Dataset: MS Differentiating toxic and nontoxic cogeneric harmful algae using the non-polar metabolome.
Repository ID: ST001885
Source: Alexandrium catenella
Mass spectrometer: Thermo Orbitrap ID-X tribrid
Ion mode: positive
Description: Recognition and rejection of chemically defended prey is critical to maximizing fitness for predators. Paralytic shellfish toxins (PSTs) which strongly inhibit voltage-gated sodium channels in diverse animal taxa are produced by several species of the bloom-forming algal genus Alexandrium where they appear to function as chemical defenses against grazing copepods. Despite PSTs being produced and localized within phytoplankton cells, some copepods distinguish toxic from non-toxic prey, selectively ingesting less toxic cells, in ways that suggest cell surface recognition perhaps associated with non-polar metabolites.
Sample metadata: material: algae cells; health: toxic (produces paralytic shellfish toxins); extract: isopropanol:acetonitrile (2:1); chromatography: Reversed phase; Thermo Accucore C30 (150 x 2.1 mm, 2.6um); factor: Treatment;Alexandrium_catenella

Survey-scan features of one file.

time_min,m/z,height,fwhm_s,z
8.06,1205.851,8.4e5,3,1
8.06,1284.989,8.4e5,2,1
8.06,1590.481,6.7e5,2,1
8.06,974.839,4.5e5,4,-
8.06,806.723,1.8e6,6,-
8.06,1652.399,1.4e6,3,1
8.06,1587.482,1.1e6,5,1
8.06,1270.974,1.1e6,4,-
8.06,1189.920,8.4e5,7,-
8.06,1678.415,7.1e5,8,1
8.06,852.795,4.4e5,6,-
8.07,1621.429,3.1e6,3,1
8.07,1697.460,2.9e6,4,1
8.07,822.742,2.5e6,3,-
8.07,956.807,1.8e6,4,1
8.07,852.765,1.6e6,4,1
8.07,1977.584,6.2e5,4,1
8.07,1595.412,6.2e5,3,1
8.07,868.815,4.5e5,5,-
8.08,1671.444,1.1e6,6,1
8.08,815.653,9.9e5,4,-
8.08,777.696,4.1e5,4,-
8.09,1603.388,1.2e6,5,-
8.09,1188.917,8.4e5,7,-
8.09,808.739,7.7e5,3,-
8.09,1080.895,6.3e5,3,1
8.10,1550.353,3.3e6,3,1
8.10,835.750,1.9e6,4,1
8.10,1519.382,1.6e6,3,1
8.10,836.770,1.6e6,5,1
8.10,1185.001,1.4e6,4,1
8.10,867.666,1.0e6,4,1
8.10,1066.879,7.6e5,3,1
8.10,848.771,5.9e5,4,-
8.10,801.132,5.8e5,3,-
8.10,788.391,4.9e5,3,-
8.10,1728.463,4.1e5,3,-
8.11,773.663,1.7e6,6,1
8.11,523.472,1.1e6,4,-
8.11,876.802,8.1e5,10,-
8.11,1086.870,5.9e5,13,-
8.12,1602.384,1.1e6,5,-
8.12,1214.933,5.0e5,7,-
8.13,1482.272,3.1e6,3,1
8.13,1628.400,1.0e6,2,1
8.14,773.705,1.4e6,6,-
8.14,547.472,6.4e5,6,-
8.15,741.654,2.1e6,4,1
8.15,1776.510,1.9e6,4,-
8.15,944.770,1.6e6,5,1
8.15,1584.320,1.5e6,5,1
8.15,1475.069,1.3e6,7,1
8.15,854.760,9.3e5,4,-
8.15,1456.257,6.4e5,3,1
8.15,1087.873,5.2e5,8,-
8.16,1676.475,2.8e6,4,1
8.16,1024.833,2.7e6,3,1
8.16,1650.463,2.5e6,4,1
8.16,852.713,2.2e6,6,-
8.16,902.729,2.0e6,5,-
8.16,968.855,1.9e6,5,1
8.16,173.449,1.8e6,7,-
8.16,925.806,9.8e5,4,-
8.16,952.833,5.7e5,4,-
8.16,1537.312,5.1e5,4,-
8.16,721.556,4.7e5,6,-
8.16,827.701,4.6e5,5,-
8.16,601.519,3.6e5,4,-
8.17,1553.348,3.7e6,3,1
8.17,1699.475,2.9e6,6,1
8.17,726.643,1.9e6,4,1
8.17,1090.904,1.4e6,5,1
8.17,858.755,1.4e6,4,1
8.17,875.710,1.2e6,5,1
8.17,1927.569,5.8e5,3,1
8.17,413.308,3.9e5,4,-
8.17,940.833,3.6e6,5,1
8.17,832.739,2.2e6,4,1
8.17,1118.911,2.0e6,5,1
8.17,1133.930,1.8e6,3,-
8.17,1534.304,1.7e6,4,1
8.17,875.789,1.4e6,5,-
8.17,1053.788,1.1e6,5,-
8.17,902.817,1.1e6,6,1
8.17,714.643,9.3e5,3,-
8.17,1878.557,8.6e5,3,-
8.17,1144.927,8.2e5,4,1
8.17,824.752,7.9e5,5,-
8.17,1159.946,7.4e5,4,-
8.17,1665.497,6.4e5,3,-
8.17,774.708,6.1e5,6,-
8.17,1851.157,4.9e5,10,-
8.18,1508.288,1.8e6,5,1
8.18,1732.430,1.6e6,4,1
8.18,742.675,1.6e6,6,1
8.18,1852.542,5.8e5,4,-
8.18,1558.303,5.5e5,4,1
8.18,877.805,4.7e5,4,-
8.19,851.710,2.7e6,7,-
8.19,1132.927,1.5e6,4,-
8.19,1662.499,8.8e5,4,1
8.19,1704.430,5.9e5,5,-
8.20,478.389,3.1e6,4,-
8.20,825.694,2.9e6,6,1
8.21,1203.914,1.6e6,3,1
8.21,492.405,1.4e6,4,-
8.21,1823.495,9.2e5,3,1
8.21,934.786,6.8e5,3,1
8.22,1114.901,2.3e6,5,1
8.22,1556.367,1.5e6,3,-
8.22,835.758,1.2e6,3,-
8.22,1088.885,6.6e5,4,-
8.23,900.793,4.0e6,4,1
8.23,1795.485,3.9e6,4,1
8.23,1605.380,2.0e6,3,1
8.23,1794.485,1.9e6,4,-
8.23,972.802,1.5e6,4,-
8.23,970.871,9.7e5,2,-
8.23,983.883,9.4e5,3,-
8.23,1632.399,6.6e5,2,-
8.24,877.726,2.8e6,4,1
8.24,954.791,2.6e6,4,1
8.24,976.833,2.1e6,6,1
8.24,900.802,1.2e6,4,-
8.24,1782.478,1.0e6,3,1
8.24,1004.864,7.8e5,4,-
8.25,1879.569,2.5e6,5,1
8.25,955.764,1.0e6,3,-
8.25,573.488,7.9e5,4,-
8.26,1009.890,2.2e6,8,-
8.26,1701.489,2.0e6,4,1
8.26,963.812,2.0e6,6,1
8.27,979.852,2.6e6,8,-
8.27,173.448,2.5e6,4,-
8.27,1859.513,1.1e6,9,-
8.27,930.809,6.3e5,7,-
8.28,964.833,1.4e6,8,-
8.28,1882.580,1.3e6,8,-
8.28,1021.890,1.1e6,3,-
8.28,1851.146,1.0e6,6,-
8.28,914.867,8.0e5,7,-
8.28,577.519,3.7e6,4,1
8.28,623.504,1.8e6,3,-
8.28,903.733,1.6e6,8,-
8.28,876.784,8.4e5,6,-
8.28,1756.461,6.3e5,8,1
8.29,978.848,3.3e6,8,-
8.29,1806.478,1.8e6,6,-
8.29,936.802,7.2e5,6,-
8.29,1750.496,5.5e5,3,-
8.30,551.504,2.1e6,4,-
8.30,173.449,2.0e6,3,-
8.30,649.519,1.4e6,4,1
8.31,1832.493,1.6e6,8,1
8.31,808.739,1.2e6,6,-
8.31,1780.463,8.5e5,3,-
8.32,1807.481,2.1e6,5,1
8.32,952.834,1.3e6,4,1
8.32,1050.849,1.3e6,4,1
8.32,1737.518,1.2e6,2,-
8.32,1782.473,1.2e6,3,-
8.32,938.817,1.0e6,4,-
8.32,937.799,1.0e6,6,-
8.32,965.836,1.0e6,8,-
8.32,943.715,8.8e5,10,-
8.32,940.833,7.4e5,4,1
8.33,1152.896,1.4e6,7,-
8.33,1735.520,1.2e6,2,-
8.33,890.818,1.1e6,3,1
8.33,1860.516,8.8e5,9,-
8.34,894.755,2.7e6,2,1
8.34,1881.576,2.3e6,4,-
8.34,1868.504,2.2e6,4,1
8.34,1153.899,1.7e6,7,1
8.34,868.739,1.5e6,2,-
8.34,1216.948,6.1e5,3,-
8.35,1905.584,9.8e5,3,1
8.35,1858.509,9.4e5,4,-
8.35,1884.524,6.9e5,2,1
8.35,1031.883,4.6e5,3,-
8.36,1939.583,7.7e5,2,1
8.36,995.747,5.5e5,3,1
8.36,1896.515,4.9e5,3,1
8.37,953.757,3.8e6,4,1
8.37,1002.848,2.1e6,4,1
8.37,392.288,1.0e6,13,-
8.37,834.755,1.0e6,8,-
8.37,796.736,6.2e5,3,-
8.37,279.159,5.7e5,9,-
8.37,1931.600,5.3e5,3,1
8.37,1082.911,4.2e5,2,-
8.37,464.373,3.7e5,5,-
8.38,1003.772,6.2e5,3,1
8.38,436.342,4.4e5,3,-
8.38,1911.544,3.7e5,3,1
8.39,886.786,6.6e5,5,1
8.40,1114.901,7.6e5,16,1
8.40,1242.964,4.6e5,5,1
8.40,1166.932,3.8e5,4,-
8.40,492.405,2.6e6,5,1
8.40,943.852,1.9e6,3,1
8.40,1020.896,1.5e6,3,1
8.40,903.742,1.4e6,3,1
8.40,877.726,1.3e6,3,1
8.40,1026.849,1.3e6,4,1
8.40,955.773,1.3e6,3,1
8.40,1126.880,1.1e6,3,1
8.40,1831.566,8.5e5,3,1
8.40,949.783,7.5e5,2,-
8.40,1034.911,7.0e5,2,1
8.40,458.420,5.6e5,5,-
8.40,750.559,5.2e5,5,1
8.40,732.600,4.5e5,2,-
8.40,413.266,4.2e5,4,-
8.40,972.802,3.9e5,4,-
8.40,1836.518,3.7e5,2,1
8.40,448.327,3.7e5,3,-
8.41,860.770,3.2e6,3,1
8.41,968.864,2.6e6,3,1
8.41,982.880,1.6e6,3,-
8.41,1806.557,7.8e5,3,1
8.41,1760.492,7.4e5,2,1
8.41,895.758,7.4e5,4,-
8.41,958.871,4.6e5,2,-
8.41,1070.912,4.3e5,3,1
8.42,1754.525,6.7e5,4,-
8.42,1709.465,6.0e5,2,-
8.43,1755.537,3.6e6,3,1
8.43,1729.522,2.3e6,4,1
8.43,1677.491,1.7e6,3,1
8.43,1779.538,9.4e5,4,1
8.43,921.713,6.1e5,2,-
8.44,904.833,3.7e6,7,1
8.44,889.797,1.2e6,6,-
8.44,1239.047,6.4e5,2,-
8.45,1703.506,2.1e6,4,1
8.45,890.817,1.2e6,4,1
8.45,862.786,1.0e6,2,-
8.45,869.700,6.3e5,4,-
8.45,855.845,5.8e5,4,-
8.46,604.538,1.3e6,4,-
8.46,1811.537,9.9e5,2,1
8.47,1025.836,1.2e6,7,-
8.47,833.746,8.2e5,3,-
8.47,841.783,6.1e5,6,-
8.48,878.817,3.2e6,7,-
8.48,863.781,2.1e6,4,1
8.48,603.535,1.9e6,5,-
8.48,855.763,1.4e6,3,-
8.49,577.519,3.5e6,6,1
8.49,173.448,2.2e6,8,-
8.49,890.800,1.0e6,7,-
8.49,1851.157,8.5e5,6,-
8.49,816.085,7.0e5,5,-
8.49,807.728,5.4e5,4,-
8.50,1942.523,1.3e6,4,1
8.50,854.759,1.2e6,6,-
8.50,865.805,8.9e5,7,-
8.51,1141.920,1.8e6,8,-
8.51,1606.416,1.3e6,4,1
8.51,1024.833,2.3e6,4,-
8.51,1213.031,9.3e5,7,-
8.51,1714.530,8.2e5,3,-
8.52,852.793,1.5e6,4,-
8.52,801.695,1.3e6,7,-
8.52,890.817,1.1e6,3,-
8.52,926.818,8.0e5,3,-
8.53,880.833,3.5e6,5,1
8.53,879.820,2.3e6,6,-
8.53,882.791,1.1e6,4,1
8.53,1280.958,1.1e6,6,-
8.53,864.801,1.1e6,6,-
8.53,1729.522,9.5e5,3,-
8.53,995.883,7.5e5,5,-
8.54,908.807,2.4e6,5,1
8.54,1140.917,2.3e6,5,-
8.54,970.880,1.6e6,4,-
8.54,895.758,1.3e6,5,-
8.54,1001.836,9.5e5,5,-
8.54,1214.035,6.3e5,3,-
8.54,1703.506,6.2e5,3,1
8.54,1758.553,5.7e5,3,-
8.55,1731.536,2.5e6,4,1
8.55,1710.477,1.4e6,4,1
8.55,930.848,1.4e6,3,1
8.55,886.786,1.1e6,4,1
8.55,1116.917,1.1e6,8,1
8.55,969.867,1.0e6,4,-
8.55,1687.472,7.0e5,4,-
8.55,575.503,6.9e5,4,-
8.55,895.697,5.5e5,3,-
8.55,999.821,4.0e5,3,-
8.56,1076.864,1.1e6,4,1
8.56,927.812,6.7e5,5,-
8.56,173.449,6.5e5,2,-
8.56,905.757,6.4e5,3,1
8.56,947.728,5.2e5,2,-
8.56,1027.852,5.1e5,4,-
8.56,764.575,4.2e5,11,-
8.57,903.741,9.2e5,4,1
8.57,982.880,7.9e5,4,1
8.57,1736.492,6.5e5,3,1
8.57,921.713,3.7e5,2,-
8.58,1147.887,1.2e6,4,1
8.58,1213.011,5.6e5,5,1
8.58,1093.920,4.6e5,5,-
8.58,1884.555,4.5e5,4,1
8.58,1227.026,3.9e5,5,-
8.59,728.659,1.6e6,4,1
8.59,413.266,5.4e5,7,-
8.60,479.392,1.6e6,13,-
8.61,279.159,7.6e5,19,-
8.61,1181.922,5.9e5,3,1
8.61,1175.840,5.0e5,4,1
8.61,436.342,4.4e5,7,-
8.62,1224.989,4.1e6,3,1
8.62,1239.005,3.5e6,3,1
8.62,1198.973,2.9e6,4,1
8.62,1133.851,2.4e6,4,1
8.62,1182.942,1.5e6,3,1
8.62,977.836,2.6e6,4,-
8.62,1212.989,2.4e6,3,1
8.62,1985.647,7.3e5,4,1
8.62,890.818,4.9e5,5,-
8.62,888.802,4.6e5,4,-
8.62,1960.634,4.5e5,4,-
8.62,1046.911,3.5e5,3,-
8.63,458.420,6.9e5,6,-
8.63,905.757,6.5e5,4,-
8.64,862.786,3.1e6,7,1
8.65,910.823,3.7e6,4,1
8.65,173.449,6.7e5,4,-
8.65,852.783,5.4e5,4,-
8.65,1812.524,5.1e5,4,1
8.66,978.848,2.7e6,5,1
8.66,884.807,2.1e6,4,1
8.66,970.880,1.5e6,6,1
8.66,1807.569,1.2e6,4,1
8.66,984.895,8.1e5,6,1
8.66,1078.895,6.0e5,3,1
8.66,1761.498,5.2e5,5,1
8.66,938.817,3.7e5,7,1
8.67,1781.554,2.5e6,4,1
8.67,1755.539,1.4e6,4,1
8.67,1786.509,8.2e5,4,1
8.67,1883.600,7.6e5,4,1
8.67,980.900,5.4e5,6,1
8.67,965.827,4.0e5,3,-
8.68,1857.585,3.4e6,4,1
8.68,1006.880,8.4e5,4,1
8.68,954.884,4.4e5,4,-
8.68,579.535,4.3e5,4,-
8.69,956.776,3.3e6,6,1
8.69,836.771,3.1e6,5,1
8.69,974.817,1.5e6,4,1
8.69,981.868,1.4e6,4,-
8.69,1836.525,1.3e6,4,1
8.69,945.731,1.1e6,4,1
8.69,1862.541,9.5e5,4,1
8.69,1066.901,7.9e5,4,1
8.69,173.448,7.4e5,9,-
8.69,997.744,7.4e5,3,1
8.69,1760.493,5.2e5,4,-
8.70,966.849,8.3e5,5,1
8.70,810.755,6.8e5,6,1
8.70,1170.955,5.7e5,7,-
8.70,1119.936,4.6e5,17,-
8.71,1144.948,9.7e5,9,1
8.71,1957.576,3.7e5,4,1
8.72,898.786,3.7e6,4,1
8.72,754.729,8.6e5,3,1
8.72,1935.632,6.1e5,3,1
8.72,1034.854,5.5e5,2,1
8.72,1914.572,4.8e5,3,1
8.73,1909.616,1.6e6,3,1
8.73,392.288,1.4e6,20,-
8.73,1098.942,1.1e6,5,1
8.73,1118.932,6.4e5,7,-
8.73,1031.871,3.7e5,4,-
8.73,372.319,3.6e5,17,-
8.73,1112.958,6.3e5,5,-
8.73,464.373,4.3e5,17,-
8.74,1987.663,1.2e6,4,1
8.74,1033.820,9.1e5,5,1
8.74,1023.778,8.4e5,4,1
8.74,1113.962,8.3e5,4,-
8.74,1058.911,6.4e5,4,1
8.74,1068.916,6.3e5,9,-
8.74,1044.895,5.1e5,4,1
8.74,1994.625,5.1e5,2,-
8.74,808.776,4.1e5,4,-
8.74,1052.864,4.0e5,3,1
8.75,1961.648,9.4e5,3,1
8.75,1967.607,3.6e5,3,-
8.76,1030.880,1.4e6,5,-
8.77,1046.911,3.5e6,5,1
8.77,981.788,3.3e6,5,1
8.77,492.405,2.7e6,17,1
8.77,1060.927,2.6e6,4,1
8.77,1069.920,4.7e5,9,-
